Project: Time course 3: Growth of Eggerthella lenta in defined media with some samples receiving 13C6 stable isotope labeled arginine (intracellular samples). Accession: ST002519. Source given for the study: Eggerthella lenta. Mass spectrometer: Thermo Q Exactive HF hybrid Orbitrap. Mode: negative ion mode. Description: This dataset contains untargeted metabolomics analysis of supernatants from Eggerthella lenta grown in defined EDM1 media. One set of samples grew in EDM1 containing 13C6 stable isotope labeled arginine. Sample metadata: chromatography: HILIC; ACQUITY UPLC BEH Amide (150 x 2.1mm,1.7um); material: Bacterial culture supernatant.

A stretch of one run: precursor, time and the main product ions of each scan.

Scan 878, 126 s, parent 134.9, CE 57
51.6=2%
52.8=2%
58.6=2%
63.4=2%
93.6=2%
99.9=21%
110.5=2%
118.3=2%
134.9=23%
134.9=100%
134.9=2%

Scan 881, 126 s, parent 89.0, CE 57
58.0=22%
62.2=23%
65.5=26%
70.3=27%
83.7=21%
89.0=23%
89.0=100%

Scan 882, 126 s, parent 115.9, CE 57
72.0=6%
73.0=5%
89.0=4%
98.0=10%
99.0=2%
99.9=100%
99.9=3%
115.9=69%
116.0=2%
116.0=3%
116.1=6%

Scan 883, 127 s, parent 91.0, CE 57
50.7=59%
57.5=72%
91.0=100%

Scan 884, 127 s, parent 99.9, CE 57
57.0=1%
99.9=2%
99.9=100%

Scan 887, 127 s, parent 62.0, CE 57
62.0=100%

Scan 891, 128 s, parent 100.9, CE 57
99.9=2%
99.9=100%
100.9=6%
100.9=1%
100.9=2%
101.0=2%

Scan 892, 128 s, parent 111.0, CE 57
66.5=22%
111.0=100%

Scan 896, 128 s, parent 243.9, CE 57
62.0=100%
89.9=2%
151.9=2%
197.9=17%
243.9=39%

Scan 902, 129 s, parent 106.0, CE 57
60.0=100%
87.2=2%
106.0=12%

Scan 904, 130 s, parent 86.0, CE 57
63.8=5%
72.5=4%
82.2=5%
86.0=100%

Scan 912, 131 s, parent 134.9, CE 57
54.8=2%
57.4=2%
84.6=2%
85.9=2%
99.9=21%
121.0=2%
123.6=2%
134.9=30%
134.9=100%

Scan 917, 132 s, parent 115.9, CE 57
72.0=6%
73.0=8%
89.0=3%
98.0=10%
99.9=100%
115.9=61%
116.0=2%
116.0=4%
116.1=6%

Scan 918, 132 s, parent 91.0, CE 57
51.1=80%
60.6=82%
75.8=100%
86.8=80%
90.9=99%

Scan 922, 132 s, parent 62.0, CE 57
62.0=100%

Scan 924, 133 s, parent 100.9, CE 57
99.9=2%
99.9=100%
100.9=5%
100.9=1%
100.9=2%
101.0=2%

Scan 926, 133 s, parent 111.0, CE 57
111.0=100%

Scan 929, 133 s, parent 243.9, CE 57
62.0=100%
89.9=3%
151.9=3%
197.9=15%
243.9=33%

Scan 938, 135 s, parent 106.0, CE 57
59.6=2%
60.0=100%
106.0=9%

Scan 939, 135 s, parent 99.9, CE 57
76.1=1%
99.9=100%
99.9=2%

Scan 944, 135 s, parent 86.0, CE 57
60.3=6%
68.5=5%
80.5=4%
86.0=100%

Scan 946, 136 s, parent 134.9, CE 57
50.8=2%
71.7=2%
78.6=2%
85.1=2%
94.3=2%
99.9=20%
103.2=2%
115.9=2%
119.4=2%
134.9=43%
134.9=100%

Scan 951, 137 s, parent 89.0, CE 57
67.4=20%
89.0=100%

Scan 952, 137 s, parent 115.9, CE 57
57.5=2%
60.3=2%
72.0=6%
73.0=8%
74.5=2%
80.9=2%
82.3=2%
98.0=11%
99.0=2%
99.9=100%
115.9=76%
116.0=5%
116.0=5%
116.1=6%

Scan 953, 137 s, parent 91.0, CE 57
59.0=62%
70.4=66%
74.9=72%
79.6=64%
80.3=78%
84.4=55%
88.2=61%
90.9=75%
91.0=100%

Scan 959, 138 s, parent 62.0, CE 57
62.0=100%

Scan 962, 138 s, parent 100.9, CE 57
99.9=100%
99.9=1%
100.9=6%
100.9=1%
100.9=2%
101.0=2%

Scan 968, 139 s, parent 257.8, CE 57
99.9=9%
183.9=4%
184.9=16%
186.9=9%
202.9=22%
204.9=12%
219.8=49%
221.8=100%
257.8=7%

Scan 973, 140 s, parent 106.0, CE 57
60.0=100%
97.7=2%
101.2=2%
106.0=12%

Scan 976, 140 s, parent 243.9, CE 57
62.0=100%
89.9=2%
151.9=3%
197.9=14%
243.9=2%
243.9=33%

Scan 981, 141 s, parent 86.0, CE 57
52.7=5%
71.7=5%
86.0=100%

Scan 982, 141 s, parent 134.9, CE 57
53.5=2%
60.9=2%
68.2=2%
72.6=2%
74.1=2%
84.0=2%
93.0=2%
99.9=16%
100.9=2%
107.5=2%
111.5=2%
128.5=2%
134.9=37%
134.9=100%

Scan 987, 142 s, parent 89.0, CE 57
66.1=15%
89.0=100%

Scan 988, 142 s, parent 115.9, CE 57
72.0=5%
73.0=7%
89.0=3%
98.0=9%
99.9=100%
115.9=68%
115.9=2%
116.0=4%
116.0=5%
116.1=7%

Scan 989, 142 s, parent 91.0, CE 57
50.5=49%
79.3=55%
91.0=100%

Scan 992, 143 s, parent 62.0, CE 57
62.0=100%

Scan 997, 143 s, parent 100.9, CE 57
99.9=1%
99.9=100%
100.9=6%
100.9=1%
100.9=2%
101.0=2%

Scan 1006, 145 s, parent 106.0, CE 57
60.0=100%
62.6=3%
68.3=3%
72.0=3%
75.8=3%
81.3=3%
106.0=15%

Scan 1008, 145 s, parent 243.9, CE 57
62.0=100%
89.9=2%
197.9=19%
243.9=45%

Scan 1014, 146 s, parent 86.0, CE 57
60.6=6%
61.6=6%
86.0=100%

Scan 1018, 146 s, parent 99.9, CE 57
76.6=1%
99.9=100%
99.9=1%

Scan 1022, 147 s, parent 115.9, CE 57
73.0=5%
80.9=2%
98.0=8%
99.9=100%
105.1=2%
115.9=58%
116.0=3%
116.0=3%
116.1=4%

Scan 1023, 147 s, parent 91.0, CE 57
53.5=94%
62.8=100%

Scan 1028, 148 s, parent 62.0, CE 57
62.0=100%

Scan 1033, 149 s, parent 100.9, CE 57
99.9=100%
100.9=1%
100.9=6%
100.9=1%
100.9=2%
101.0=2%

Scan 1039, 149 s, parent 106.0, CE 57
60.0=100%
106.0=13%

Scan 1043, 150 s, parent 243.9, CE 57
62.0=100%
151.9=2%
197.9=15%
243.9=30%

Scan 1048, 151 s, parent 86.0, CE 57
86.0=100%

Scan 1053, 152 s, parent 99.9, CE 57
69.9=1%
99.9=100%

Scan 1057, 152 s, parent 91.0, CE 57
56.8=54%
65.6=52%
66.1=50%
82.4=53%
84.0=56%
91.0=100%

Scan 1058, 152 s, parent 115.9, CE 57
72.0=6%
73.0=9%
89.0=4%
98.0=11%
99.9=100%
100.9=2%
115.9=69%
116.0=4%
116.0=4%
116.1=5%

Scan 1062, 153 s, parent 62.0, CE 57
62.0=100%

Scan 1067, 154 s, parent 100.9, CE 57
99.9=100%
100.9=5%
100.9=1%
100.9=2%
101.0=2%

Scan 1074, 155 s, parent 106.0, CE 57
58.1=2%
60.0=100%
106.0=13%

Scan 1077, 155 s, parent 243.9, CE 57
62.0=100%
89.9=3%
151.9=3%
197.9=17%
243.9=32%

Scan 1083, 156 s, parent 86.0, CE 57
54.2=5%
55.5=5%
62.9=4%
66.0=4%
66.2=5%
86.0=100%

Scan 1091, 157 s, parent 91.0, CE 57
52.7=46%
57.2=42%
90.9=100%
91.0=69%

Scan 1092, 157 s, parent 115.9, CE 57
52.2=2%
56.8=2%
62.8=2%
68.6=3%
72.0=6%
73.0=9%
89.0=6%
98.0=10%
99.0=3%
99.9=100%
115.9=70%
116.0=4%
116.0=5%
116.1=7%

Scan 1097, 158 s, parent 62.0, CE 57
62.0=100%

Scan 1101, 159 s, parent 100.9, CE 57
99.9=100%
99.9=1%
100.9=5%
100.9=1%
100.9=2%
101.0=3%

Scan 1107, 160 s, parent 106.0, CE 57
60.0=100%
106.0=13%

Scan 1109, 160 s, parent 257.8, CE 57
99.9=10%
177.9=4%
183.9=5%
184.9=15%
186.9=7%
202.9=22%
204.9=13%
219.8=47%
221.8=100%
257.8=10%

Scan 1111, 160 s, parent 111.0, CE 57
54.1=22%
111.0=100%
111.2=23%

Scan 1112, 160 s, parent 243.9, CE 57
62.0=100%
89.9=3%
151.9=3%
197.9=17%
243.9=33%

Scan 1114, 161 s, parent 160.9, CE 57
99.9=26%
115.9=9%
116.9=100%
117.9=7%
142.9=17%
160.8=9%
160.9=16%

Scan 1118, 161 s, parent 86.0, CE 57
68.0=4%
86.0=100%

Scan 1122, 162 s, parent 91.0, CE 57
55.8=54%
71.1=51%
90.9=100%
91.0=69%

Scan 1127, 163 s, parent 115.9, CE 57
50.1=2%
72.0=3%
72.9=2%
73.0=5%
75.9=3%
84.3=2%
89.0=5%
92.9=3%
98.0=6%
99.9=100%
115.9=48%
116.0=3%
116.0=3%
116.1=6%

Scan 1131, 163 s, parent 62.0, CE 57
62.0=100%

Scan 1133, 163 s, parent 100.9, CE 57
99.9=100%
100.9=5%
100.9=1%
100.9=3%
101.0=2%

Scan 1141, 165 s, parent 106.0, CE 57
60.0=100%
76.9=2%
106.0=13%

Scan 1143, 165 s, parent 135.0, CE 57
79.0=2%
99.9=20%
103.0=2%
103.9=3%
109.6=2%
134.9=35%
134.9=100%

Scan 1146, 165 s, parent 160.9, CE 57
99.9=19%
115.9=6%
116.9=100%
117.9=6%
142.9=19%
160.8=9%
160.9=15%

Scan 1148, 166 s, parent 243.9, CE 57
62.0=100%
151.9=2%
197.9=15%
243.9=33%

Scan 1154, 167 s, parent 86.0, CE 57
59.8=5%
80.5=5%
86.0=100%

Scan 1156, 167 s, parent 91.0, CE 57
71.6=67%
91.0=100%

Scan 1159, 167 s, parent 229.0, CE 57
50.5=31%
58.6=30%
62.0=87%
91.9=50%
94.2=36%
115.9=49%
179.9=34%
181.6=33%
184.9=41%
202.9=56%
228.9=100%

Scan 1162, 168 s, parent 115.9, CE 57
72.0=4%
73.0=8%
89.0=5%
98.0=10%
99.9=100%
115.9=64%
116.0=3%
116.0=5%
116.1=7%

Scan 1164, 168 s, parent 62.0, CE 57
62.0=100%

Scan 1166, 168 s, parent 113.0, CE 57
69.0=100%
113.0=3%

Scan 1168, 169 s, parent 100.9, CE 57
99.9=1%
99.9=100%
100.9=6%
100.9=1%
100.9=2%
101.0=2%

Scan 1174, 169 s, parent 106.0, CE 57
54.1=2%
60.0=100%
80.7=2%
83.9=2%
106.0=9%

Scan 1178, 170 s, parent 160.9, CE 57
99.9=24%
115.9=7%
116.9=100%
117.9=8%
142.9=17%
160.8=8%
160.9=18%

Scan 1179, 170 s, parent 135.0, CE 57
54.3=3%
82.6=2%
84.2=2%
92.0=2%
93.6=3%
99.9=19%
119.9=3%
129.2=3%
134.9=40%
134.9=100%

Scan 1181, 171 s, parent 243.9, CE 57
62.0=100%
89.9=3%
119.9=2%
151.9=2%
197.9=18%
243.9=2%
243.9=37%

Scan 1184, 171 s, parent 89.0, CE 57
62.9=16%
70.3=16%
89.0=100%

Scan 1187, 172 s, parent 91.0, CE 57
54.6=70%
68.3=74%
72.3=81%
90.9=100%

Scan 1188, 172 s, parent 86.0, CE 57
53.9=5%
86.0=100%

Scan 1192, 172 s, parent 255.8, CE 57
99.9=2%
183.9=3%
184.9=17%
202.9=21%
219.8=3%
219.8=100%
219.9=2%
227.9=2%
255.8=8%

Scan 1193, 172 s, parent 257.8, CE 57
52.7=2%
99.9=11%
118.4=2%
177.9=5%
183.9=3%
184.9=12%
186.9=6%
202.9=17%
204.9=9%
219.8=46%
221.8=100%
221.9=4%
221.9=2%
257.8=9%

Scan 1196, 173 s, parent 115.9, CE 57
53.2=2%
54.8=2%
61.1=3%
72.0=6%
73.0=15%
75.6=3%
77.5=3%
89.0=6%
98.0=13%
99.9=100%
115.9=93%
116.0=5%
116.0=6%
116.1=9%
